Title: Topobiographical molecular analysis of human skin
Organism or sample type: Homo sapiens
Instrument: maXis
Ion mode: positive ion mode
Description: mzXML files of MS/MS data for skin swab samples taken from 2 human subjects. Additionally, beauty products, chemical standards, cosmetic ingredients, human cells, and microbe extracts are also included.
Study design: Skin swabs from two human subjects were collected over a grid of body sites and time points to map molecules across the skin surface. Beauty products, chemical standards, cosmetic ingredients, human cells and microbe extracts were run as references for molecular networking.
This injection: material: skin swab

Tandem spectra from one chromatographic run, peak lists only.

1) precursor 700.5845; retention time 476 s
High, >50%:
683.527, 684.532
Mid, 10-50%:
133.088, 135.100, 163.075, 177.114, 221.136, 265.163, 313.306, 337.104, 343.153, 353.208, 362.222, 459.276, 460.287, 537.360, 639.516, 685.542
Low, <10%:
154.005, 155.105, 219.121, 270.708, 308.090, 309.190, 340.229, 365.145, 471.292, 503.542

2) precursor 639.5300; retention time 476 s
High, >50%:
177.113, 221.139, 313.314, 357.336, 415.251
Mid, 10-50%:
111.115, 117.090, 123.118, 133.086, 178.111, 189.126, 199.106, 199.131, 225.256, 233.169, 265.163, 283.173, 295.183, 296.185, 309.188, 314.317, 350.750, 371.225, 395.365, 416.251, 419.384, 551.461, 637.446

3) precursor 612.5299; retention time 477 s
High, >50%:
595.478
Mid, 10-50%:
133.086, 596.480
Low, <10%:
177.112, 221.139, 265.164, 309.191, 313.310, 314.313, 353.218, 357.337, 371.228, 372.231, 401.360, 551.448, 597.481

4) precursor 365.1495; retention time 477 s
High, >50%:
129.068, 144.093, 145.102, 147.116, 157.104, 159.117, 161.134, 179.177, 187.147, 191.174, 221.230, 241.199, 243.098, 247.242
Mid, 10-50%:
96.096, 111.118, 117.067, 133.104, 149.019, 185.134, 194.197, 204.066, 257.233, 273.255, 313.280, 326.181, 332.017, 344.209

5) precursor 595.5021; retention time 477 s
High, >50%:
133.085, 177.112, 313.308, 371.228
Mid, 10-50%:
101.062, 118.099, 134.090, 139.050, 143.171, 153.164, 153.194, 161.115, 221.139, 222.144, 225.256, 265.163, 266.172, 309.192, 314.312, 315.222, 327.201, 354.223, 357.333, 378.305, 507.424, 551.443, 552.450, 593.421

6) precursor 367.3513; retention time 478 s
High, >50%:
365.136
Low, <10%:
105.069, 111.116, 117.068, 131.084, 133.101, 137.127, 143.084, 145.102, 159.115, 160.118, 161.132, 165.168, 173.131, 179.186, 187.146, 189.162, 193.189, 199.147, 215.173, 227.179, 233.225, 241.202, 247.242, 255.209, 257.227, 273.256, 301.286

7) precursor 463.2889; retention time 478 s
High, >50%:
383.311
Mid, 10-50%:
384.313
Low, <10%:
118.068, 119.086, 133.110, 193.112, 196.849, 213.096, 231.141, 243.219, 257.153, 284.055, 295.204, 297.276, 299.249, 314.270, 315.205, 327.702, 328.238, 337.108, 361.345, 362.328, 363.339, 371.226, 385.338, 435.268, 447.355, 460.350

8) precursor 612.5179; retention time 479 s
High, >50%:
595.477
Mid, 10-50%:
133.084, 177.112, 596.484
Low, <10%:
135.106, 171.076, 175.099, 210.108, 252.134, 261.150, 265.161, 270.283, 283.262, 284.269, 287.187, 295.200, 309.199, 313.308, 337.110, 352.211, 353.218, 369.226, 371.221, 409.347, 491.687, 573.387, 597.482, 598.484

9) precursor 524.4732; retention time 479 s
High, >50%:
507.426
Mid, 10-50%:
133.086, 283.176, 508.429
Low, <10%:
177.111, 221.140, 269.284, 284.181, 313.309, 314.310, 357.337, 358.337, 419.372, 463.402, 509.432

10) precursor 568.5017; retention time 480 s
High, >50%:
551.451
Mid, 10-50%:
327.203, 552.456
Low, <10%:
117.091, 133.085, 177.113, 195.120, 221.139, 265.163, 269.287, 283.176, 309.191, 313.310, 314.311, 328.202, 357.340, 463.397, 507.424, 553.451, 554.460

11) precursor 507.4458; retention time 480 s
High, >50%:
133.085, 177.112, 283.175
Mid, 10-50%:
111.117, 151.098, 153.162, 178.120, 221.139, 225.257, 239.153, 265.169, 284.175, 313.310
Low, <10%:
111.024, 113.139, 117.092, 126.137, 134.084, 141.166, 155.189, 157.938, 169.199, 226.264, 269.285, 320.839, 357.341, 419.387, 463.399

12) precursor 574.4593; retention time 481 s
High, >50%:
145.097, 161.135, 177.112, 189.077, 199.129, 259.105, 302.169, 329.093, 337.096, 365.138, 397.253, 409.178, 428.302, 433.072, 487.964, 507.415, 555.350
Mid, 10-50%:
125.132, 163.117, 221.111, 249.143, 389.222, 413.310, 531.312, 554.305, 555.389, 571.377, 572.405

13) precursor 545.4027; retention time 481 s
High, >50%:
133.097, 141.114, 153.094, 157.125, 169.118, 189.042, 199.128, 201.131, 206.142, 210.134, 239.152, 253.143, 265.159, 269.124, 271.153, 274.187, 285.249, 337.106, 409.326, 435.214, 501.340, 509.382, 510.391, 527.385, 531.858, 543.197, 543.387, 543.426

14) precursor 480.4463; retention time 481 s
High, >50%:
463.400
Mid, 10-50%:
133.086, 239.149, 464.403
Low, <10%:
177.112, 221.138, 240.153, 313.310, 357.336, 465.406

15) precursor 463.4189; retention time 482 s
High, >50%:
133.085, 239.149
Mid, 10-50%:
134.089, 141.165, 155.177, 177.111, 195.122, 196.120, 221.136, 225.255, 240.154, 313.312, 314.308, 383.321, 419.377
Low, <10%:
105.068, 125.133, 133.113, 152.103, 169.191, 175.094, 178.117, 185.134, 245.146, 269.284, 270.296, 384.320, 461.361

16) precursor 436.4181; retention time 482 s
High, >50%:
419.374
Mid, 10-50%:
133.086, 195.123, 420.377
Low, <10%:
177.112, 196.125, 225.258, 313.310, 421.378

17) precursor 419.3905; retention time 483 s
High, >50%:
133.086, 195.123
Mid, 10-50%:
155.178, 177.112, 196.126, 225.260, 313.310
Low, <10%:
97.102, 107.070, 113.131, 125.134, 127.149, 134.090, 151.096, 156.184, 169.185, 171.137, 178.115, 183.212, 194.898, 217.106, 256.102, 269.285, 327.303, 357.332, 375.351, 401.261, 417.293

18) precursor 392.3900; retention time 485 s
High, >50%:
151.096, 375.347
Mid, 10-50%:
133.087, 152.099, 376.351
Low, <10%:
113.136, 141.167, 153.098, 155.179, 225.259, 226.256, 313.309, 314.314, 353.313, 377.347

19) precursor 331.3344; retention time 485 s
High, >50%:
149.060
Mid, 10-50%:
105.034, 107.069
Low, <10%:
89.060, 95.089, 106.039, 108.073, 109.065, 141.979, 147.068, 150.060, 153.093, 155.953, 183.140, 271.897, 291.149, 293.219, 295.156, 295.217

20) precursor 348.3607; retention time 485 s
High, >50%:
107.070, 331.320
Mid, 10-50%:
155.175, 332.324
Low, <10%:
89.059, 91.051, 108.074, 113.131, 121.088, 127.148, 128.154, 151.093, 170.199, 181.125, 183.209, 225.256, 265.101, 269.282, 270.290, 288.195, 305.360, 305.683, 314.714, 326.206, 333.330

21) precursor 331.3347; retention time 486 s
High, >50%:
149.060
Mid, 10-50%:
105.034, 107.070, 150.065
Low, <10%:
106.038, 147.116, 151.068, 168.865, 208.093, 285.901, 293.210

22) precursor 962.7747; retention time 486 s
High, >50%:
173.152, 231.198
Mid, 10-50%:
115.077, 115.112, 117.093, 199.134, 228.164, 232.204, 233.172, 247.123, 249.109, 279.147, 289.238, 371.241, 401.324, 405.317, 425.299, 455.359, 467.213, 529.260, 530.283, 534.424, 623.338, 819.388, 942.366, 942.970, 945.706, 946.706

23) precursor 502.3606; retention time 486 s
High, >50%:
405.356
Mid, 10-50%:
195.125, 406.360, 407.368, 422.388, 459.321, 460.327, 465.353, 499.369
Low, <10%:
93.069, 113.061, 136.086, 161.140, 190.993, 197.122, 209.115, 223.132, 227.131, 255.259, 261.118, 273.259, 311.256, 405.217, 412.377, 423.403, 479.833, 483.369, 500.364

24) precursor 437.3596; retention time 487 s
High, >50%:
95.085, 105.066, 119.049, 121.106, 123.119, 135.086, 142.072, 151.075, 167.087, 171.120, 177.110, 191.144, 194.110, 195.119, 199.112, 205.098, 207.210, 238.170, 239.184, 252.149, 279.207, 282.198, 347.240, 365.282, 402.343, 408.325, 419.384, 420.368

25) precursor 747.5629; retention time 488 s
High, >50%:
133.084, 311.297, 743.569, 744.064, 745.526
Mid, 10-50%:
97.102, 113.133, 114.133, 117.092, 123.114, 124.080, 175.155, 177.111, 209.144, 219.123, 221.140, 231.159, 233.175, 265.163, 291.214, 309.275, 347.292, 349.173, 445.290, 483.362, 665.513, 685.417, 744.565

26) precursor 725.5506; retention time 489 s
High, >50%:
133.086
Mid, 10-50%:
102.067, 105.066, 113.139, 124.140, 134.091, 155.098, 155.177, 188.102, 199.131, 213.113, 221.139, 294.163, 296.185, 297.103, 337.106, 338.237, 382.109, 409.387, 543.392, 585.371, 643.529, 693.485, 699.496, 718.523, 723.504

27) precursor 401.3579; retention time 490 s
High, >50%:
105.068, 107.082, 125.098, 129.069, 132.967, 135.116, 143.083, 145.100, 151.036, 213.166, 213.192, 253.189, 262.073, 267.271, 275.225, 291.268, 374.213, 399.314, 399.362
Mid, 10-50%:
135.084, 151.949, 156.095, 159.115, 173.095, 177.120, 205.856, 222.236, 269.101

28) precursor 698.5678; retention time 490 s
High, >50%:
311.293
Mid, 10-50%:
303.251, 312.298, 377.808, 397.237, 495.363, 665.459, 681.518, 682.526, 694.451, 694.992, 695.479, 695.534
Low, <10%:
95.048, 102.070, 111.116, 143.102, 177.083, 221.143, 243.182, 287.138, 313.296, 355.793, 381.105, 393.355, 425.300, 569.836, 571.332

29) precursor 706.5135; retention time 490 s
High, >50%:
365.136, 703.508, 704.007
Mid, 10-50%:
133.086, 366.137, 704.506, 705.013
Low, <10%:
144.076, 146.093, 161.115, 169.194, 177.111, 195.103, 221.137, 265.169, 333.194, 333.918, 367.144, 377.222, 378.212, 694.996, 695.498, 695.993, 697.481, 703.833, 704.936

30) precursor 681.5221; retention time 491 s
High, >50%:
365.135
Mid, 10-50%:
133.086, 337.104, 366.139
Low, <10%:
102.067, 117.090, 124.079, 125.100, 131.070, 134.089, 144.080, 166.088, 175.096, 177.110, 338.107, 367.141, 383.199, 399.236, 399.282, 421.234, 422.038, 458.324, 603.451, 647.437, 672.979, 673.485, 673.985, 679.463

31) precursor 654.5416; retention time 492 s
High, >50%:
311.295
Mid, 10-50%:
312.302, 337.106, 637.488, 651.439, 652.450
Low, <10%:
135.104, 141.090, 151.976, 166.125, 185.150, 221.140, 258.212, 283.260, 295.686, 306.727, 313.306, 318.702, 338.107, 403.215, 433.374, 516.301, 531.427, 551.360, 638.501, 639.498, 641.498, 650.973

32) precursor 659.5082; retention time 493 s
High, >50%:
133.085, 177.110
Mid, 10-50%:
117.092, 124.082, 166.088, 188.104, 221.137, 231.017, 265.159, 289.162, 291.207, 353.217, 377.221, 421.348, 429.270, 439.392, 469.363, 507.397, 573.296, 642.456, 650.963, 651.478, 651.972, 653.440, 656.534, 657.422, 657.473
Low, <10%:
609.571

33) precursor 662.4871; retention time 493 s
High, >50%:
659.481, 659.983
Mid, 10-50%:
133.086, 650.964, 651.469, 660.483, 660.984
Low, <10%:
124.081, 155.101, 175.094, 177.110, 199.128, 221.134, 313.272, 333.183, 377.185, 377.212, 419.226, 421.241, 441.320, 465.272, 467.371, 609.466, 651.975, 653.446, 653.954, 659.412, 660.699

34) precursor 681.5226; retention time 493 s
High, >50%:
365.134
Mid, 10-50%:
337.104, 338.109, 366.139
Low, <10%:
111.114, 133.086, 177.113, 177.160, 215.126, 227.129, 253.290, 268.257, 284.189, 298.228, 313.174, 335.201, 339.108, 367.145, 468.241, 507.363, 598.511, 603.446, 673.494, 673.997, 675.448, 675.954, 678.478, 679.472

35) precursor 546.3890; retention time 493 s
High, >50%:
449.382
Mid, 10-50%:
133.085, 450.385, 466.409, 467.411
Low, <10%:
98.974, 113.135, 123.008, 151.071, 155.085, 181.092, 213.154, 215.161, 216.145, 228.912, 239.152, 247.179, 256.245, 281.247, 293.106, 332.201, 337.105, 343.272, 367.135, 401.902, 451.385, 459.177, 543.439

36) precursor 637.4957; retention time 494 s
High, >50%:
133.087, 628.957, 629.456
Mid, 10-50%:
102.067, 122.066, 146.092, 166.090, 177.108, 179.121, 221.141, 265.165, 295.187, 336.262, 341.350, 353.234, 377.214, 421.246, 499.350, 554.463, 559.421, 560.421, 629.956, 633.441, 634.471, 635.295, 635.436

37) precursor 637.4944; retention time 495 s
High, >50%:
133.086, 628.953, 629.454
Mid, 10-50%:
102.067, 124.080, 131.069, 159.102, 177.112, 337.105, 377.211, 503.318, 515.389, 554.454, 559.419, 596.890, 629.962, 630.460, 631.434, 631.932, 633.441, 635.301, 635.442, 635.493
Low, <10%:
146.091, 183.105, 348.178, 415.281, 463.260

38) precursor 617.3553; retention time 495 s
High, >50%:
221.138, 497.379, 606.944, 615.455
Mid, 10-50%:
133.086, 142.937, 144.077, 177.113, 199.121, 210.115, 232.128, 239.085, 265.164, 298.168, 309.192, 314.245, 341.343, 380.281, 385.368, 480.799, 498.374, 498.385, 513.373, 607.438, 607.945, 609.417, 609.921, 610.429

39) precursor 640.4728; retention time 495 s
High, >50%:
637.466, 637.970
Mid, 10-50%:
515.389, 559.417, 628.952, 629.465, 638.469
Low, <10%:
123.081, 124.080, 133.087, 144.079, 164.104, 177.113, 184.110, 243.154, 245.077, 263.188, 358.266, 377.794, 402.944, 516.403, 529.371, 545.336, 560.413, 563.523, 594.934, 623.482, 630.462

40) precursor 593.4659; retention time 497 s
High, >50%:
515.392
Mid, 10-50%:
133.086, 510.438, 511.444, 512.442, 516.393, 584.928, 585.430, 585.938, 587.404, 587.897
Low, <10%:
111.116, 134.086, 175.097, 177.113, 221.142, 265.164, 377.211, 441.329, 458.775, 493.412, 494.417, 517.393, 569.323, 570.329, 586.437, 590.471, 591.418

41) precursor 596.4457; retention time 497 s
High, >50%:
515.392, 593.440, 593.944, 594.447
Mid, 10-50%:
133.085, 177.114, 516.395, 584.926, 585.428, 585.932, 587.906
Low, <10%:
102.067, 117.092, 141.111, 144.079, 261.131, 295.689, 298.313, 411.359, 421.237, 458.786, 459.796, 499.362, 517.398, 586.436, 587.407, 593.831, 594.637

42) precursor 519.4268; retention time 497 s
High, >50%:
510.892, 511.391, 513.367
Mid, 10-50%:
115.111, 173.153, 214.154, 231.195, 243.178, 269.718, 290.244, 298.740, 327.758, 366.296, 511.899, 512.394, 513.868, 514.372, 517.392
Low, <10%:
116.117, 134.117, 177.091, 178.094, 272.699, 301.720, 325.320, 463.328, 472.882, 516.390

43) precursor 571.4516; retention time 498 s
High, >50%:
562.917, 563.418
Mid, 10-50%:
133.088, 177.112, 221.136, 377.216, 436.774, 493.410, 563.915, 565.398, 565.895
Low, <10%:
117.102, 124.081, 144.074, 146.105, 261.109, 264.173, 265.153, 318.198, 333.187, 341.344, 421.235, 423.361, 437.275, 554.407, 555.390, 564.418, 569.321

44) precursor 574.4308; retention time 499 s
High, >50%:
571.427, 571.933, 572.431
Mid, 10-50%:
133.086, 177.111, 562.917, 563.417, 563.919, 564.432, 565.395, 565.892
Low, <10%:
102.069, 138.940, 144.077, 146.103, 199.102, 230.153, 265.166, 337.107, 355.795, 365.139, 436.768, 485.340, 493.410, 525.280, 554.914, 565.132, 566.404

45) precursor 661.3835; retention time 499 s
High, >50%:
239.086, 541.406
Mid, 10-50%:
142.938, 195.062, 243.122, 265.100, 283.107, 287.141, 405.295, 483.367, 497.387, 542.415
Low, <10%:
125.936, 126.099, 151.035, 217.200, 237.076, 283.263, 284.213, 335.202, 365.297, 385.805, 386.226, 506.021, 557.404, 582.479, 625.472, 643.479

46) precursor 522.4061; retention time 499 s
High, >50%:
510.892, 511.392, 511.894, 513.373, 519.403, 519.907
Mid, 10-50%:
115.113, 117.095, 173.154, 174.157, 175.131, 214.157, 231.196, 232.199, 233.175, 243.177, 269.719, 272.198, 298.743, 301.225, 330.732, 512.407, 513.870, 514.368, 520.395

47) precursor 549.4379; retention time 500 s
High, >50%:
540.902, 541.405
Mid, 10-50%:
133.086, 245.140, 414.761, 421.243, 512.394, 541.904, 543.379, 543.885, 546.443, 547.410
Low, <10%:
131.069, 177.115, 185.018, 221.133, 227.128, 265.168, 293.178, 331.231, 341.299, 377.220, 417.241, 506.929, 513.404, 525.276, 542.907, 544.404

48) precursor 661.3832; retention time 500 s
High, >50%:
541.405
Mid, 10-50%:
142.937, 151.037, 195.061, 227.127, 228.131, 239.086, 243.113, 283.113, 313.277, 361.268, 387.237, 388.241, 455.365, 483.367, 484.374, 537.372, 542.413, 543.405, 581.396, 625.464, 643.478, 644.491, 659.469
Low, <10%:
265.100, 314.279, 497.377, 573.314

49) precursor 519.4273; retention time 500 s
High, >50%:
510.892, 511.391
Mid, 10-50%:
115.112, 173.153, 174.157, 214.155, 231.195, 233.176, 243.174, 269.720, 270.219, 291.215, 298.740, 327.758, 511.895, 513.368, 513.873
Low, <10%:
117.091, 173.129, 175.132, 209.110, 234.184, 241.205, 250.199, 289.235, 356.780, 482.374, 512.403

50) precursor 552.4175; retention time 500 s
High, >50%:
540.904, 549.416, 549.920
Mid, 10-50%:
133.087, 417.234, 541.403, 541.906, 543.378, 543.879, 550.416
Low, <10%:
111.068, 111.122, 177.109, 221.140, 254.152, 341.346, 358.265, 406.247, 415.261, 419.213, 525.289, 539.502, 544.377, 549.620, 550.618

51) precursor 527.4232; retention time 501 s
High, >50%:
518.890, 519.392
Mid, 10-50%:
519.891, 521.368, 521.868, 524.357, 524.862
Low, <10%:
102.066, 117.089, 124.078, 125.096, 133.085, 171.104, 177.110, 221.136, 227.127, 228.131, 245.141, 341.343, 384.735, 395.222, 485.340, 493.388, 495.401, 511.400, 522.370, 525.366, 525.404
